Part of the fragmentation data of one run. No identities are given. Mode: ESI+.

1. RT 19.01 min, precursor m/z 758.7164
strong (>30%): 706.9260 368.4473 740.7504 739.6223 741.4576 708.0031
medium (5-30%): 697.8126 738.7386 594.5240 345.2317 517.1665 698.6153 663.9843 747.8095

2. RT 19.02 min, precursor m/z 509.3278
strong (>30%): 227.2708 327.2573
medium (5-30%): 315.2840 133.0799 177.2038 271.2150 421.4730 221.1930 228.1346 328.2418 309.2900 489.4987 465.4586 316.2737

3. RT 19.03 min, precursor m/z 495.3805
strong (>30%): 327.2994 301.2706 257.2302
medium (5-30%): 177.1532 221.1453 407.3330 451.4068 328.3467 309.2446 265.2867 302.3357 213.0483 239.2883 283.1981

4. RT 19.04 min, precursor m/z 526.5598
strong (>30%): 509.3993
medium (5-30%): 510.3712 507.4804 327.2885
weak (<5%): 506.4571 282.2668 315.2585

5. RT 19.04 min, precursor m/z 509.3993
strong (>30%): 227.2650 327.3146
medium (5-30%): 315.3219 133.0868 271.2967 177.2050 221.1728 421.4722 465.3920 328.3177 489.4599
weak (<5%): 265.2239 309.3359 403.2678

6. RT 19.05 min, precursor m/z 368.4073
strong (>30%): 350.3841 351.3614
medium (5-30%): 352.4279 221.2814 334.3360 269.3205 207.2407
weak (<5%): 139.1116 233.2738 121.1390 133.1226 211.2110 189.1817 225.1944

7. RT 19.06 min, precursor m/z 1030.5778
strong (>30%): 1012.8037 993.6215 1010.8963 369.3055 1011.8604 994.6564 1027.9902
medium (5-30%): 995.7890 1014.7486 1009.8154 987.6880 903.1995 936.9711 944.7720

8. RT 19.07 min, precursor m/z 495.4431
strong (>30%): 327.2652 301.2089 257.2648 177.1095
medium (5-30%): 221.1841 407.4368 451.5379 328.2380 265.2165 309.2176 302.3274 213.0709 283.2839
weak (<5%): 239.1281

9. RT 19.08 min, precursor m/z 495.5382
strong (>30%): 327.3024 301.2697 133.1495
medium (5-30%): 177.1346 221.1329 407.3758 451.4044 309.2991 328.3537 265.3067 302.2542 479.5560 213.2026 283.2245

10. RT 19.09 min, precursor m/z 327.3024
strong (>30%): 133.1616 221.2110
medium (5-30%): 239.2428 283.3423 309.3432 265.1873
weak (<5%): 178.2206 221.9685 135.1624

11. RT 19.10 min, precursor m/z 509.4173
strong (>30%): 227.2619 327.2007
medium (5-30%): 315.3380 133.1594 271.2167 421.3844 221.1960 328.3659
weak (<5%): 489.4932 465.3697 283.2802 403.1732 309.3409 316.2914

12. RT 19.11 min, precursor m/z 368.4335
strong (>30%): 351.4248 333.3951
medium (5-30%): 111.1026 263.1612 165.1617 83.1027 207.2433 125.1636 139.1120 181.1288 135.1739
weak (<5%): 175.0976 217.2668 237.0723

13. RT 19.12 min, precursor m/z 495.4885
strong (>30%): 327.2567 301.2487 133.1471
medium (5-30%): 257.1931 177.1508 407.4268 221.2193 451.3875 328.2164 309.3324 265.1748 117.1127 213.2002 302.3359

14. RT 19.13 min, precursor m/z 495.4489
strong (>30%): 327.3310 301.1751 257.2776
medium (5-30%): 407.3729 177.1404 221.2760 451.4256 328.2593 309.1442 265.2144 302.2398 213.0587 283.2811 227.2867

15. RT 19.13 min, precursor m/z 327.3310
strong (>30%): 133.1685 177.1657
medium (5-30%): 89.0704 221.1862 283.2852 239.2123 309.3667 240.1659
weak (<5%): 195.1684 178.2054 131.1322 135.1305 310.1785

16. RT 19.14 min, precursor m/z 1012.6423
strong (>30%): 994.6144 256.1703 850.6572
medium (5-30%): 995.6752 993.2665 214.2178 644.4568 996.6910
weak (<5%): 975.7136 977.8372 288.2929 328.0803 626.5772 978.6447

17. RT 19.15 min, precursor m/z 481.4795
strong (>30%): 327.2795 287.2673 243.2178
medium (5-30%): 177.1812 221.1465 393.3366 437.3627 309.2907 199.0332 328.3326 283.2560 265.2358 288.2726 117.0904

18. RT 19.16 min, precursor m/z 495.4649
strong (>30%): 327.2814 301.1955 133.1260 257.2458
medium (5-30%): 177.1779 407.3513 221.2557 451.4690 309.2259 328.3206 302.3006 213.1729 265.2286 283.3052

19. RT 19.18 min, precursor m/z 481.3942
strong (>30%): 327.2565 287.2316 133.0845
medium (5-30%): 243.1646 393.3869 221.1270 437.4463 198.9701 265.1730 309.3356 283.2842 288.3358 394.3820
weak (<5%): 463.4314

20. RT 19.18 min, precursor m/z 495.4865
strong (>30%): 327.2936 301.1870 133.1474 177.1109 257.2157
medium (5-30%): 407.4525 221.1929 451.4277 309.1649 328.3210 302.2493 265.1409 477.3609 239.2512

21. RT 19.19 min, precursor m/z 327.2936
strong (>30%): 177.1929 221.2827 283.2184 239.2117
medium (5-30%): 309.2079 134.1703 240.1637 265.2813
weak (<5%): 222.1241 309.8728 135.1366 223.2327 117.0166 196.0434

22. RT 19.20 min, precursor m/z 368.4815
strong (>30%): 351.3344 333.4141
medium (5-30%): 235.1743 221.2788 193.1903 245.3068 352.4079 251.2900 263.2910 161.1339 237.2368 179.2089
weak (<5%): 203.2418 139.1115

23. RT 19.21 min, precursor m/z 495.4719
strong (>30%): 327.2394 301.2665 133.0940 177.1829 257.2750
medium (5-30%): 221.1624 407.4257 451.4341 309.3757 328.3259 213.1172 265.3011 117.1311 227.2876

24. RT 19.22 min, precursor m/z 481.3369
strong (>30%): 327.2696 287.2052 133.1155 243.2433 177.0994
medium (5-30%): 221.1649 393.3979 199.0411 309.2224 328.2404 437.4974 265.2226 288.2149 283.3322

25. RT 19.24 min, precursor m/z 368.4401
strong (>30%): 351.3551 350.4182 333.4062
medium (5-30%): 193.2459 235.2382 207.2651 151.0822
weak (<5%): 352.4231 277.2718 219.2353 237.2510 223.2523 239.2858 143.0859

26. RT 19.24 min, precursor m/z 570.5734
strong (>30%): 553.4476 371.2771 554.4371
medium (5-30%): 552.8385 551.5693 372.3627
weak (<5%): 533.4878 265.2229 177.0769 221.2533 550.8460 403.3953 283.2299 534.5695

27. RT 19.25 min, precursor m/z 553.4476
strong (>30%): 371.2227
medium (5-30%): 372.2735 133.1351 177.1399 265.2933 221.2464 327.3866 283.2515
weak (<5%): 533.4437 309.2539 315.2100 509.4651 353.2958 465.4626

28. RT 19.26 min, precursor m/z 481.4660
strong (>30%): 327.2715 287.2279 133.1399 243.2256
medium (5-30%): 177.1552 393.3672 221.2044 437.4272 199.0696 265.2066 309.1998 328.3546 283.2737 288.3560

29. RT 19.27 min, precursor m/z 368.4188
strong (>30%): 351.4070
medium (5-30%): 111.1068 207.1951 249.2325 235.2877
weak (<5%): 251.2292 81.0692 139.1333 209.2661 239.2232 151.1990 153.1691 217.2370 255.2801

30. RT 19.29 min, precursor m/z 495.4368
strong (>30%): 327.2454 301.1450 133.1699 257.2563
medium (5-30%): 177.1869 407.4101 221.1925 451.4890 265.2346 309.1696 328.3499 389.3774 302.2852 408.4533

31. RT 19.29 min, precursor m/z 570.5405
strong (>30%): 553.3525 371.3239
medium (5-30%): 554.4276 551.3876 372.3152
weak (<5%): 533.3868 177.2280 327.3137 221.1647 265.2571 283.1140 403.4277 315.2889 309.2523

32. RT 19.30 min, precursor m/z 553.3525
strong (>30%): 371.3199
medium (5-30%): 372.2508 177.1675 221.2368 265.3224 283.2874
weak (<5%): 315.2494 309.2029 533.4670 353.2972 183.1808 465.5533 328.3592 535.5605

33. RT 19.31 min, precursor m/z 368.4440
strong (>30%): 351.3171 350.4087
medium (5-30%): 235.2232
weak (<5%): 179.2152 217.2081 189.1858 149.1649 151.1954 169.1842 191.1628 227.2688 255.3006 209.2561 199.2550

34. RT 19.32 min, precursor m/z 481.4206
strong (>30%): 327.2332 287.2798 133.1281
medium (5-30%): 243.2193 393.4284 221.2241 437.3758 309.2976 199.1706 328.3755 283.2983 288.3411 265.2164 117.1467

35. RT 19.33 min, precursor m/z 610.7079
strong (>30%): 575.5045 593.5149 576.4565
medium (5-30%): 594.5462 327.2635 368.4553 591.4878 592.6193 543.4641
weak (<5%): 451.3600 406.4810 399.4069 590.8716 369.4511

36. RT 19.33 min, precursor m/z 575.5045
strong (>30%): 327.2457
medium (5-30%): 133.1751 328.1824 221.1947 381.3868 177.1857
weak (<5%): 239.2542 283.2150 487.5042 557.5124 399.4800 309.2601 175.0844 265.2287

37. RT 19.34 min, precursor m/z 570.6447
strong (>30%): 553.3480 371.2788
medium (5-30%): 554.3897 551.4606 372.3468
weak (<5%): 533.3679 177.1406 265.3249 327.3640 555.4619 353.3284

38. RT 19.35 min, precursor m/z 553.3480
strong (>30%): 371.2907
medium (5-30%): 372.2569 177.1052 265.2846 221.2329 283.3232
weak (<5%): 353.2934 533.4719 309.2345 509.5240 465.4815 315.1837 183.2245 534.5273

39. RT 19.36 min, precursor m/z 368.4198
strong (>30%): 351.3981 333.3294
medium (5-30%): 249.2226 175.1936 334.4052 352.3263 165.2041 139.1126 207.1157 219.1898
weak (<5%): 193.2030 199.2556 185.1887 269.1465

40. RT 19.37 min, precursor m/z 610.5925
strong (>30%): 575.5338 593.4815
medium (5-30%): 594.5406 576.5848 327.3057 368.4237 591.5486 592.6717 543.4153 311.3459 267.3235 590.9476
weak (<5%): 399.3537 355.3568

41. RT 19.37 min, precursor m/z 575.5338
strong (>30%): 327.2461
medium (5-30%): 133.0967 328.2964 381.2825 221.2313 177.2171 487.4323
weak (<5%): 239.1518 309.2400 399.4756 219.2636 283.3356 531.4625 265.1662

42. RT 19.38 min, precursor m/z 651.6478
strong (>30%): 371.3693 413.3566 369.2559 563.5284 177.2268
medium (5-30%): 607.5798 265.2133 133.1695 221.1309 309.2480 325.3666 564.5552 372.2795 414.3773

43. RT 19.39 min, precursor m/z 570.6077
strong (>30%): 553.3789 371.3407 554.4385
medium (5-30%): 551.5407 372.2419
weak (<5%): 368.3908 550.8250 177.1616 533.5208 265.2626 255.3034 555.5029 327.2918

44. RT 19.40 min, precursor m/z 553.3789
strong (>30%): 371.2727
medium (5-30%): 372.3868 177.1479 283.2535 265.2532 327.3144 221.2069
weak (<5%): 533.4619 465.5097 315.3286 353.2667 509.5552 309.3198 534.4194

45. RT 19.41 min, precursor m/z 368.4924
strong (>30%): 351.4248 350.4224
medium (5-30%): 352.4349 235.1596 193.1733 179.1465 221.1840 139.1430
weak (<5%): 251.3148 81.0855 263.3014 95.1167 227.1534 291.3355

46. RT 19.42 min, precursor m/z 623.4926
strong (>30%): 371.3418 385.2848 341.2790 579.4487 177.1010 535.4948
medium (5-30%): 133.0811 265.1440 221.2209 309.2323 372.3641 536.4281 386.3785 297.3657

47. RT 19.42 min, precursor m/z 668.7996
strong (>30%): 651.4928 652.5617
medium (5-30%): 649.6358
weak (<5%): 368.3253 369.4487 371.3956 413.4792 563.5871 265.2817 633.5934 649.0141 221.1838 607.5489 177.2068

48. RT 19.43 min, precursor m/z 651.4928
strong (>30%): 371.1964 413.2274 369.4070 563.6429
medium (5-30%): 177.1947 265.2580 607.5072 221.1491 309.2828 372.2569 353.4012 327.3654 564.5725 414.3302

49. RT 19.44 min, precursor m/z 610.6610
strong (>30%): 593.5505 575.4424 368.4091 594.4537 591.5882
medium (5-30%): 576.4823 327.2626 592.7482 543.4276 369.4441 399.3326 265.3229
weak (<5%): 590.5466 544.3839

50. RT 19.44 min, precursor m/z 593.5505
strong (>30%): 575.3242 399.3493 311.3381
medium (5-30%): 327.3482 355.2654 576.3692 505.5938 573.5621 133.1302 177.2238 400.3178 487.2574 221.2621 312.2255

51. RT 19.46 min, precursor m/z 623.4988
strong (>30%): 371.2809 341.3880 385.2606 177.1971 535.4983
medium (5-30%): 265.2189 579.4557 221.2603 309.2072 386.3967 372.2816 353.3694 297.2802 536.5517

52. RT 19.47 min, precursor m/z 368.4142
strong (>30%): 351.3609 333.3919 350.3747
medium (5-30%): 193.1940 221.2358 235.1759 255.1541 207.2533
weak (<5%): 227.1992 352.3123 135.0435 231.2515 237.2203 263.2170

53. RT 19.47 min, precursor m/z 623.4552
strong (>30%): 371.3401 341.2946 385.3434 177.1265 535.4471 579.5820
medium (5-30%): 265.2571 221.0914 372.4032 309.3277 536.5607 353.3211 386.3648 327.3221

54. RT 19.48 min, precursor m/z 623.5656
strong (>30%): 371.2368 385.3021 341.3394 535.5178 177.1574
medium (5-30%): 133.1378 579.4066 221.2417 265.2047 309.2069 372.3239 605.4568 386.3457 589.5015

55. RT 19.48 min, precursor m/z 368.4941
strong (>30%): 351.3617 350.4239
medium (5-30%): 352.3708 316.3687 241.2566 165.1703 125.1655 295.1428 315.2477 167.2128 181.0171 211.0669 221.2606 161.1528

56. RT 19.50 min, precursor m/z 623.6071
strong (>30%): 371.3242 385.3234 341.3118 535.5189 177.1886 133.0949
medium (5-30%): 579.4877 221.2726 265.1262 309.3052 353.2587 372.3972 342.3076 386.3975

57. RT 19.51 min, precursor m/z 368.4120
strong (>30%): 351.4303 333.3253
medium (5-30%): 111.1430 97.0832 125.1559 83.1048 221.2440 263.2711 277.2931 207.2438 139.1613 237.3010 209.1817 165.2148

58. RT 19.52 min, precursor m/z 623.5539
strong (>30%): 371.3234 385.3705 341.3063 177.1482 579.5517 535.4785
medium (5-30%): 133.1626 265.1729 221.2213 372.3130 353.2505 309.3200 342.2993 386.4682

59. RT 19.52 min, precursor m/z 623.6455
strong (>30%): 371.3340 368.3720 341.2856 385.3403 535.4818 177.1888
medium (5-30%): 133.0962 579.5079 221.1886 265.2367 372.3077 309.2967 369.4075 386.4409

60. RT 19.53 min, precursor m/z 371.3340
strong (>30%): 133.1250 177.1724
medium (5-30%): 265.2131 283.2443 327.2672 353.2648 221.1622 309.3691 175.2209
weak (<5%): 266.2803 195.1251 134.0896 178.2081 284.2953

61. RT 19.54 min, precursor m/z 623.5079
strong (>30%): 371.3502 385.3335 341.3137 177.1708 535.5125 133.1172 579.5839
medium (5-30%): 265.2163 221.0864 309.2525 372.3646 386.4660 353.2194 342.4202

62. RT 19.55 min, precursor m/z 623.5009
strong (>30%): 371.3015 341.2453 385.2941 177.1735 579.5297
medium (5-30%): 535.4321 133.1384 221.1890 265.1316 309.3341 386.4103 372.3635 342.3379 536.5709

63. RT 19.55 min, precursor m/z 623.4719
strong (>30%): 371.3335 341.2491 385.2854 177.2205 535.4328
medium (5-30%): 579.5146 221.1572 265.1769 309.3735 372.4089 353.2697 342.3399 386.4017 536.5351

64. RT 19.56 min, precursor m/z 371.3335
strong (>30%): 177.2159 283.1816 221.2180 265.2209 353.1758
medium (5-30%): 327.3363 284.1415 328.3730
weak (<5%): 266.3223 131.1561 369.3903 223.2596 191.0264 219.1628

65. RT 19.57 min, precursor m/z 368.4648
strong (>30%): 350.4238 315.3307
medium (5-30%): 221.1794 83.1055 125.1562 179.2293 237.2438 153.1726 203.2211
weak (<5%): 225.1930 255.1947 181.1658 169.2208 231.1924

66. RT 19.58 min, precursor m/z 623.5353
strong (>30%): 371.2815 341.2806 385.2072 535.5211 177.1510
medium (5-30%): 579.4638 265.2134 221.2246 372.2475 309.2716 353.3120 386.2495 297.3468 342.3304

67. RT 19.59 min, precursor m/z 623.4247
strong (>30%): 371.3024 385.2785 341.4232 535.4476 177.1231
medium (5-30%): 265.1801 221.1836 579.5621 309.2608 353.3330 339.3119 283.2789 383.3205 533.5087

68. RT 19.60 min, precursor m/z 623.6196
strong (>30%): 371.3828 385.3331 341.3372 535.4285 177.2242 133.1255 579.5399
medium (5-30%): 265.2328 221.1181 309.2419 372.2963 342.3735 353.3309 536.5833

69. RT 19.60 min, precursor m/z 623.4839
strong (>30%): 371.2648 341.3038 385.2475 177.1950 368.4411 535.4715
medium (5-30%): 133.1518 579.5138 265.2092 221.1508 309.2763 372.3079 353.2983 339.2012

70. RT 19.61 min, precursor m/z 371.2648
strong (>30%): 133.0630 177.1648 283.2064 327.2897
medium (5-30%): 265.1891 221.2390 353.2116 309.3524 195.1740 328.2682 266.0752
weak (<5%): 175.1792 284.2746 130.9406

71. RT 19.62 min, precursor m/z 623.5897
strong (>30%): 371.2719 385.2500 341.2731
medium (5-30%): 177.1668 133.1629 535.5660 579.3672 221.2519 265.1870 372.4069 309.2535 339.3336 353.2656 383.3504

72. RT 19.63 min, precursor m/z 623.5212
strong (>30%): 371.4110 177.2193
medium (5-30%): 341.2679 133.1508 265.2071 339.2812 535.4976 221.1875 579.6345 309.3436 533.4541 383.2135 353.3276 384.8459

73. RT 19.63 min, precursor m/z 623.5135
strong (>30%): 371.4137 341.2745 385.3230 535.4433 177.1728
medium (5-30%): 579.5156 133.0881 265.2130 221.1736 372.3109 309.2916 386.3781 342.3897 536.5449

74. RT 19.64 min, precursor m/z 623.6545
strong (>30%): 371.3378 177.1502 385.3835
medium (5-30%): 341.3149 133.1378 265.1725 368.4519 221.2358 535.5040 339.3158 309.2442 579.5003 372.3921 383.3020

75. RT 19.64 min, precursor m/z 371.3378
strong (>30%): 133.0532 283.3068
medium (5-30%): 327.2737 353.3593 221.2748 265.2369 284.1837
weak (<5%): 266.2088 328.2022 178.0693 222.2095 219.1120 223.2309 195.2286

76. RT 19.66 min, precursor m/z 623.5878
strong (>30%): 371.2896 341.3403
medium (5-30%): 177.1559 133.1418 385.3904 339.2872 535.4720 221.2471 265.2495 579.5906 533.5136 372.3725 383.2429 309.2866

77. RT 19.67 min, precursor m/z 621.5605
strong (>30%): 371.2803 339.3401 533.5602 383.2877 177.1997
medium (5-30%): 577.4803 133.0937 265.1701 221.2149 309.2522 372.3881 353.4181 327.3040 534.6072

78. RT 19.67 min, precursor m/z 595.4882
strong (>30%): 371.3074 313.2989 357.2313 133.1574 177.1255 507.4749
medium (5-30%): 551.4161 221.1843 265.1661 309.2845 327.3466 353.2959 372.3692 358.3154

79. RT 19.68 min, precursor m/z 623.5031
strong (>30%): 371.3088 341.3452 385.2957 535.4705 177.1227 133.1609 579.5377
medium (5-30%): 221.2286 265.1630 372.3213 309.2537 342.4136 297.3447 353.3069

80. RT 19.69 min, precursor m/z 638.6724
strong (>30%): 621.5471 622.5699
medium (5-30%): 623.4851 371.3535
weak (<5%): 383.4048 339.3986 177.2266 221.2013 265.2333 309.3019 577.5584 533.3992 353.2732

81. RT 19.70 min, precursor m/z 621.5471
strong (>30%): 371.3910 339.2440
medium (5-30%): 533.4516 383.2526 133.0960 577.4936 265.3052 221.1904 309.2945 372.3748 534.5035 353.1682 327.3023 340.1970

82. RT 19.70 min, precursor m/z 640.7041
strong (>30%): 621.5805 623.4667 622.5856
medium (5-30%): 624.4828 371.3210
weak (<5%): 625.5950 339.3007 265.2464 221.1965 383.3063 353.2283 309.1639 372.3265 385.2614

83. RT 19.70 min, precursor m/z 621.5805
strong (>30%): 371.2799 339.3244
medium (5-30%): 177.2134 383.2243 533.5486 577.5175 133.0923 265.2647 221.2333 309.2329 372.3057 283.3214 353.3637 340.3310

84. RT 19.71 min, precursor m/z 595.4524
strong (>30%): 371.2139 357.2048 313.2966 177.0773 507.5003
medium (5-30%): 265.1602 551.4322 221.2289 309.2674 372.3415 327.2706 283.3326 508.4919 314.3776

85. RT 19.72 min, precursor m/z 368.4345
strong (>30%): 351.3655 333.3484
medium (5-30%): 97.1107 111.1458 125.1265 139.1627 193.2259 249.2521 263.2785 207.2545 165.1928 255.2234
weak (<5%): 225.2422 163.1633

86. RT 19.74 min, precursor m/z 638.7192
strong (>30%): 621.4958 622.4908
medium (5-30%): 623.5374 371.2907
weak (<5%): 339.3394 383.3655 177.1826 265.2588 533.5323 309.1812 133.1745

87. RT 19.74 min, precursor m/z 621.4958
strong (>30%): 371.3014 339.2773 177.1676 533.4281 383.3474
medium (5-30%): 133.1759 265.2798 577.5331 221.1653 309.2196 372.3477 283.2587 327.3755 534.5235

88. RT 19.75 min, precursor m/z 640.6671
strong (>30%): 621.4815 623.5341 622.5103
medium (5-30%): 624.6053 371.3448
weak (<5%): 339.3513 265.1480 533.5272 383.3598 353.3166 177.1137 309.2872 372.3284

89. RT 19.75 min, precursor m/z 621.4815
strong (>30%): 371.2951 339.2747 177.2028 383.2919 533.4510
medium (5-30%): 577.5671 221.1414 133.1188 265.2850 372.3385 309.2187 353.3014 340.3708 578.5926

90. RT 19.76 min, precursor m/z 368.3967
strong (>30%): 351.4183 333.3647
medium (5-30%): 165.1566 221.2626 125.1513 235.2623 263.3009 291.3158 153.1630 277.3375
weak (<5%): 237.2550 217.2484 203.2425 195.2388

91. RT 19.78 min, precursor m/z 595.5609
strong (>30%): 371.2339 357.1932 313.2558 177.0995 133.0986 507.4826
medium (5-30%): 551.3987 265.2239 221.2501 309.3019 353.3817 372.2813 358.3501 508.4790

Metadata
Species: Natrarchaeobius haloalkaliphilus
Instrument: LTQ XL
Setting: hypersaline lake isolate
Material: archaeal biomass lipid extract
Dataset: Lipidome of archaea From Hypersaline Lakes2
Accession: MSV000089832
